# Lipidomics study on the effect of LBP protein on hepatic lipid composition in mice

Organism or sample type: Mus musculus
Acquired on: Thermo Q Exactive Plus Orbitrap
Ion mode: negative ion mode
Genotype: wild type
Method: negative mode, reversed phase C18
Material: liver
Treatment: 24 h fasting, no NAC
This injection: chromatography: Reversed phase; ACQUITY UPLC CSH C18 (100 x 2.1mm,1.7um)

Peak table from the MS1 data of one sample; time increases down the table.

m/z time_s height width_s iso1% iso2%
371.2438 75 2.3e6 11 22 -
335.2227 75 2.0e6 12 25 -
313.2384 80 1.8e7 12 19 2
361.2384 80 1.1e7 13 24 3
619.2893 84 5.9e6 12 32 6
586.3159 85 2.0e6 10 35 8
337.2384 86 5.0e6 15 22 -
562.3154 88 9.9e6 9 29 7
498.2628 88 4.5e6 9 24 6
522.2625 88 3.2e6 10 29 -
410.2370 88 2.9e6 10 24 -
386.2370 89 1.3e7 10 22 4
507.2727 89 9.4e6 12 26 5
343.2277 89 7.3e6 10 25 -
251.1650 89 5.3e6 9 15 -
315.2539 89 2.3e6 10 21 -
612.3309 90 1.9e8 12 35 7
1179.6634 90 3.7e6 8 64 26
474.2626 90 3.3e6 10 25 -
552.3097 91 5.4e6 13 39 6
295.2276 91 5.4e6 13 22 -
293.2121 91 3.4e6 11 - -
656.3209 93 8.9e6 11 35 9
1091.6110 93 7.0e6 8 72 24
1155.6640 93 3.2e6 9 69 30
768.3485 93 2.0e6 11 43 -
512.2991 93 1.9e6 10 24 -
524.2780 94 3.8e8 11 30 6
1131.6632 94 4.7e6 10 61 31
528.3094 94 3.6e6 13 34 -
327.2329 94 3.4e6 10 27 -
319.2276 94 2.7e6 19 24 -
588.3311 95 1.3e8 13 32 7
1049.5643 95 4.9e6 10 66 22
1067.6110 96 6.3e6 10 68 28
632.3208 96 5.9e6 13 30 9
1107.6640 96 4.6e6 10 70 24
624.2037 96 3.2e6 10 51 -
524.3153 96 1.9e6 11 - -
538.3148 98 1.2e7 13 29 5
1043.6119 98 1.1e7 10 60 20
362.2371 98 2.6e6 10 27 -
564.3307 99 2.4e8 14 30 6
1083.6637 99 4.5e6 12 66 27
1025.5649 99 4.2e6 10 57 25
608.3208 99 2.8e6 13 33 -
600.2042 99 1.9e6 10 39 -
500.2782 100 2.0e8 13 27 5
504.3096 100 8.0e6 14 25 -
1019.6120 100 7.1e6 12 47 16
303.2328 100 2.3e6 13 - -
450.2625 101 8.0e6 13 25 4
1001.5652 101 3.2e6 10 50 22
509.2882 103 5.5e6 16 21 -
995.6113 103 2.7e6 12 44 24
279.2327 103 1.9e6 12 - -
615.3510 103 1.9e6 16 - -
476.2781 104 9.5e7 14 26 4
483.2727 104 1.1e7 12 26 9
388.2528 104 3.7e6 10 24 -
527.2971 104 3.1e6 17 - -
590.3473 105 9.1e6 12 31 7
526.3153 105 2.9e6 11 32 -
293.2122 112 3.4e6 11 - -
366.2648 114 5.3e6 12 23 4
502.2948 114 5.1e6 11 32 -
1530.9952 119 2.7e6 8 76 35
540.3302 120 5.7e8 12 28 5
1035.6644 120 2.9e7 9 56 18
480.3096 120 2.3e7 12 24 4
442.2964 120 3.6e6 13 28 -
528.3093 120 3.5e6 12 33 17
380.2806 120 2.0e6 10 20 -
584.3209 121 6.9e6 14 27 8
1061.6797 121 5.7e6 14 53 18
947.6117 124 1.6e7 10 53 17
336.2544 125 4.5e6 13 25 -
255.2328 125 2.3e6 15 - -
452.2783 126 3.3e8 13 23 4
566.3465 126 6.7e7 18 29 6
905.5645 128 7.7e6 9 47 13
610.3370 128 4.2e6 12 33 -
973.6274 129 7.7e6 10 52 18
506.3251 129 2.9e6 15 - -
931.5806 130 6.5e6 9 57 17
342.2649 130 4.1e6 11 25 -
458.2732 130 2.4e6 12 37 -
374.2699 130 2.3e6 11 29 -
478.2938 131 1.8e8 13 25 4
592.3624 131 1.8e6 15 33 -
957.5958 134 3.0e6 9 50 16
350.2700 136 8.8e6 12 24 3
295.2277 138 8.6e6 26 20 3
511.3040 138 3.4e6 13 30 -
554.3465 140 1.0e7 12 29 6
418.2963 140 4.1e6 13 - -
368.2804 140 3.6e6 14 23 -
504.3097 140 3.3e6 13 32 -
657.4917 141 3.8e6 12 41 -
436.2833 143 1.4e7 12 24 4
434.2733 145 3.4e6 13 25 -
271.2278 145 3.0e6 10 18 -
453.1950 145 2.5e6 13 38 -
356.2806 145 2.4e6 12 24 3
452.1876 145 2.0e6 12 - -
410.2734 146 2.4e7 9 25 4
466.2938 146 1.6e7 12 24 4
715.5334 146 3.8e6 16 45 12
312.2543 147 8.2e6 10 21 2
301.2171 147 4.8e6 13 22 2
444.3120 147 4.1e6 13 30 7
462.2991 147 3.9e6 13 19 -
401.1425 149 7.6e6 12 29 5
474.3013 149 3.8e6 13 - -
382.2962 149 2.0e6 12 24 4
297.2434 155 7.3e6 11 21 2
377.1425 156 9.0e6 11 27 3
338.2701 156 7.2e6 11 22 3
422.1403 158 1.8e6 11 26 6
654.3601 158 1.7e6 9 56 17
450.3012 160 4.7e6 14 30 -
277.2171 162 2.7e6 11 20 -
568.3620 164 2.0e8 12 31 6
326.2700 164 1.7e7 14 20 -
508.3407 164 6.4e6 13 31 5
1091.7266 164 5.2e6 8 59 21
378.3013 164 4.8e6 13 27 4
636.3501 164 2.4e6 13 36 -
585.3586 164 1.8e6 10 42 -
440.3170 166 3.2e6 13 33 -
271.2278 166 2.8e6 13 18 -
426.3015 168 2.3e7 9 30 5
327.2329 169 8.9e7 9 24 3
612.3527 169 7.6e6 13 31 7
655.4739 169 5.3e6 9 56 13
514.1663 169 3.3e6 14 38 11
594.3783 169 2.1e6 10 37 -
366.3013 169 2.1e6 10 29 -
352.2857 171 2.7e7 8 22 3
427.1582 171 1.7e7 14 33 4
1003.6746 171 6.0e6 9 57 19
754.3910 171 4.6e6 10 59 19
386.2734 172 3.2e7 9 23 4
416.3170 172 3.4e6 9 30 -
480.3094 175 3.8e8 17 27 5
961.6276 176 1.5e7 12 49 15
580.2352 176 2.6e6 10 34 9
480.2685 177 2.7e6 17 28 -
635.5074 180 1.9e6 9 51 -
392.3171 183 1.5e7 10 27 4
506.3250 184 7.5e6 13 27 -
429.1949 184 1.7e6 10 28 -
412.2891 185 5.5e7 9 25 3
303.2328 185 4.8e7 9 22 3
403.1582 185 2.2e7 10 26 4
667.5335 185 8.3e6 9 44 9
548.2972 185 4.2e6 23 29 6
370.2962 185 3.6e6 9 20 -
706.3911 185 3.6e6 9 51 16
353.1424 185 2.2e6 14 20 -
666.5372 185 2.2e6 8 - -
490.1662 186 3.3e6 12 40 10
693.5491 188 5.9e6 17 43 10
351.2540 188 2.3e6 12 25 -
429.1739 190 4.1e6 7 31 6
719.5649 193 1.0e7 11 48 13
718.5683 193 2.5e6 11 - -
329.2485 194 1.0e7 9 22 3
342.2470 195 4.8e6 11 21 4
313.2384 195 3.2e6 10 24 -
787.5523 195 2.6e6 13 45 13
463.2889 196 2.0e7 10 30 4
452.2783 196 8.0e6 14 24 5
477.3045 196 4.6e6 11 - -
524.2782 196 4.1e6 14 32 6
379.1582 198 2.2e7 19 28 3
354.3013 198 1.6e7 10 24 3
582.3783 198 7.3e6 10 29 6
466.1663 198 5.3e6 16 - -
478.2934 198 4.7e6 14 27 -
265.1478 198 3.3e6 32 - -
446.3277 198 2.5e6 10 30 -
500.2782 198 2.4e6 14 29 5
279.2328 199 3.3e7 12 20 2
464.3142 199 3.3e7 11 25 4
362.8753 200 2.0e6 14 28 -
231.9313 201 8.1e6 19 - -
658.3912 201 5.7e6 19 51 -
708.4883 201 4.2e6 10 47 14
424.1559 201 2.7e6 24 29 -
467.1687 201 1.7e6 16 22 -
402.3013 203 5.2e7 10 28 4
642.3964 203 2.9e6 15 49 15
494.3252 204 1.5e7 18 26 4
299.2590 205 2.1e6 12 23 -
380.3169 209 5.1e6 9 24 4
561.3583 209 3.4e6 9 33 5
329.2485 210 6.5e6 11 26 3
429.1738 213 1.9e6 12 34 5
428.3169 217 1.1e7 11 29 5
587.3742 219 2.8e6 10 33 7
405.1738 220 3.5e6 14 27 4
398.2700 220 2.5e6 10 27 4
368.3169 221 5.2e6 11 26 3
465.3042 228 2.8e7 12 31 4
533.2918 228 1.9e6 11 32 6
394.3326 236 1.9e6 19 26 4
431.1894 243 5.8e6 7 36 5
331.2642 248 3.0e6 13 24 3
594.3964 250 3.0e6 11 40 -
231.9313 252 9.1e6 26 - -
508.3407 252 6.4e6 16 27 5
414.3047 252 5.4e6 10 25 5
610.3911 252 4.3e6 11 46 14
442.1664 252 3.0e6 12 31 7
467.3202 252 2.8e6 13 33 4
400.1559 252 2.1e6 14 26 4
362.8753 252 1.8e6 23 25 -
355.1581 253 1.6e7 14 25 3
255.2328 253 5.7e6 12 17 2
636.4069 257 1.7e6 7 48 16
479.3199 260 1.0e7 8 16 18
662.4225 260 3.4e6 19 54 13
265.1478 260 3.4e6 28 12 -
426.1716 260 2.1e6 22 27 6
381.1738 261 1.4e7 20 - -
468.1819 261 4.8e6 13 - -
452.2783 263 2.9e6 13 25 5
524.2782 263 2.2e6 15 30 6
281.2484 265 1.4e7 13 18 2
382.1761 265 3.9e6 20 9 -
357.2798 265 2.3e6 8 28 -
723.5961 267 4.6e7 12 44 11
722.5995 267 1.0e7 11 - -
480.3091 267 6.9e6 13 - -
791.5837 267 5.1e6 16 47 12
407.1895 284 2.6e6 14 30 4
736.5194 289 3.3e7 12 47 15
762.5351 291 5.3e6 12 51 15
589.3897 304 3.4e6 11 33 7
703.3670 304 2.0e6 11 47 16
369.1737 305 2.0e6 11 24 2
579.3610 305 1.9e6 10 33 35
443.2475 333 8.2e6 8 35 9
865.5029 335 2.5e7 10 55 16
841.5028 350 5.0e7 7 53 15
767.4873 350 6.4e6 7 47 12
791.4875 350 2.5e6 13 50 -
383.1895 351 1.6e7 10 28 4
231.9313 351 6.1e6 8 - -
265.1478 351 3.2e6 11 16 4
666.4544 351 3.1e6 8 47 14
470.1976 351 2.9e6 7 31 8
605.4068 351 2.6e6 7 35 8
794.4983 351 2.3e6 14 49 -
283.2641 353 1.9e6 10 18 -
867.5182 355 8.0e6 7 53 17
560.4357 355 5.1e6 7 33 6
602.4468 355 4.3e6 8 37 -
913.5845 355 2.0e6 5 56 -
961.6059 357 8.6e6 5 63 21
915.5994 357 6.7e6 5 64 22
409.2052 357 4.5e6 8 28 4
951.5771 358 3.7e6 7 63 42
817.5030 359 8.1e7 8 52 15
885.4907 359 2.0e6 11 47 14
505.3325 364 1.7e6 8 35 6
604.4623 365 6.5e6 8 36 8
790.5667 368 2.5e6 8 49 16
764.5508 369 1.8e7 7 50 16
793.5030 376 1.6e7 7 50 14
867.5183 377 3.3e6 8 55 18
819.5185 381 3.0e6 8 55 16
574.4515 383 5.0e6 8 37 6
769.5027 386 3.5e7 7 47 12
618.4778 392 3.7e6 8 37 8
795.5187 405 1.8e6 7 58 17
819.5188 411 2.2e7 7 52 16
618.4779 412 2.6e6 7 39 8
845.5343 415 2.5e6 8 56 18
743.4869 416 2.2e6 11 45 -
922.5612 417 2.4e6 7 56 19
798.5296 419 6.5e6 7 48 13
784.4928 420 2.7e6 8 48 13
848.5452 422 6.7e6 8 52 17
821.5343 426 4.1e6 14 - -
795.5188 427 1.3e7 7 50 14
822.5320 427 7.4e6 8 45 -
816.5404 427 3.3e6 7 49 13
588.4672 428 9.6e6 7 39 7
769.5028 430 3.0e7 7 46 -
881.5191 431 4.8e6 8 52 17
824.5452 433 2.6e7 8 50 15
898.5609 435 7.9e6 7 57 17
834.5084 435 4.2e6 7 55 15
848.5451 437 2.0e7 8 49 16
771.5183 438 3.5e7 8 46 12
745.5507 439 3.3e6 8 44 11
760.4928 441 2.1e6 8 49 -
798.5299 446 6.1e6 7 47 13
734.4773 446 2.0e6 7 49 -
793.5031 448 1.7e7 7 50 19
806.4981 448 2.6e6 27 51 16
857.5189 449 6.8e7 7 50 15
231.9313 449 3.0e6 8 - -
874.5606 452 4.1e7 8 56 17
736.4928 452 3.6e6 7 43 12
810.5087 453 5.4e6 7 56 14
760.4926 455 3.2e7 7 49 13
819.5196 455 4.6e6 8 50 -
821.5332 455 3.3e6 8 51 16
818.5562 455 2.2e6 5 41 11
824.5455 456 2.0e7 8 49 15
797.5348 456 1.8e6 8 - -
848.5452 457 1.6e7 7 53 -
883.5345 457 1.5e7 9 53 16
774.5296 459 1.7e7 7 46 12
833.5193 460 3.3e7 8 48 14
836.5451 464 1.1e7 7 50 15
733.5507 465 4.0e6 7 43 10
800.5451 467 6.1e7 11 48 13
769.5030 467 2.0e7 7 45 14
859.5343 467 8.2e6 8 48 17
850.5607 470 7.0e7 7 52 16
786.5086 470 5.4e7 7 51 15
824.5458 471 2.5e7 8 48 -
795.5187 472 4.4e6 8 50 -
736.4930 474 1.9e7 7 44 13
876.5760 474 2.7e6 7 58 16
602.4831 474 1.7e6 7 40 -
823.5502 475 3.1e6 7 - -
760.4925 476 2.4e7 7 49 15
745.5031 478 6.8e7 7 44 12
826.5607 481 1.6e8 7 50 14
1608.1213 481 2.8e6 7 89 51
206.6402 481 1.9e6 7 13 -
771.5186 483 1.1e7 11 46 -
748.4920 483 9.8e6 8 46 14
812.5464 483 8.5e6 7 49 12
871.5342 486 7.6e6 7 52 14
733.4817 486 2.9e6 12 51 13
712.4927 487 1.4e7 8 43 10
762.5082 489 3.4e7 7 48 13
773.5337 489 1.2e7 7 40 10
838.5606 490 2.7e6 8 51 15
736.4929 491 1.7e7 8 48 -
774.5073 491 2.9e6 8 59 14
800.5450 493 8.0e7 7 48 14
788.5471 494 2.3e7 5 46 -
918.5486 497 1.7e6 16 58 -
850.5604 498 6.0e8 8 52 16
1656.1227 498 2.6e7 7 103 54
212.6401 498 6.8e6 8 15 -
212.8909 498 3.5e6 8 - -
212.6467 498 2.8e6 8 20 -
790.5387 500 4.4e6 7 48 -
814.5629 502 2.6e6 12 56 -
747.5663 503 4.8e7 7 47 13
1553.1267 503 1.9e6 5 89 47
876.5766 505 8.8e7 6 55 17
1682.1379 505 2.1e6 8 112 60
894.5505 506 2.8e8 6 53 17
738.5086 506 1.2e8 8 46 12
909.5505 506 1.4e7 5 57 16
745.5028 506 7.0e6 6 49 36
771.5181 506 6.4e6 6 44 -
724.4931 506 5.9e6 5 45 10
770.5127 506 5.4e6 6 - -
736.4939 506 5.3e6 6 44 -
760.4916 506 5.1e6 5 45 -
786.5082 506 5.1e6 5 48 -
924.5617 506 3.6e6 12 52 13
223.6376 506 3.1e6 6 17 -
844.5513 506 2.5e6 6 51 -
769.5030 506 2.2e6 6 - -
832.5138 506 2.1e6 5 72 -
762.5082 507 4.6e7 6 47 13
709.4820 507 9.0e6 8 49 14
788.5227 507 6.4e6 5 56 -
773.5366 507 5.4e6 8 45 13
950.5774 507 3.2e6 6 72 23
799.5504 507 2.2e6 9 - -
675.5205 507 2.1e6 6 41 -
838.5377 507 2.0e6 5 66 -
531.3495 507 1.9e6 6 39 -
750.5065 509 1.1e7 7 51 13
816.5789 509 2.9e6 5 42 14
744.4974 509 2.7e6 6 - -
735.4979 509 2.0e6 8 - -
920.5667 510 3.1e7 8 54 18
801.5656 510 2.4e6 4 51 -
790.5397 511 4.3e7 5 49 14
712.4928 511 1.3e7 12 43 11
585.3296 511 5.8e6 7 46 22
776.5461 514 2.0e7 7 47 12
902.5935 514 2.0e6 5 53 -
826.5608 518 6.1e8 7 51 14
1608.1219 518 2.2e7 5 107 55
206.6401 518 7.0e6 7 14 -
766.5402 518 4.7e6 6 47 13
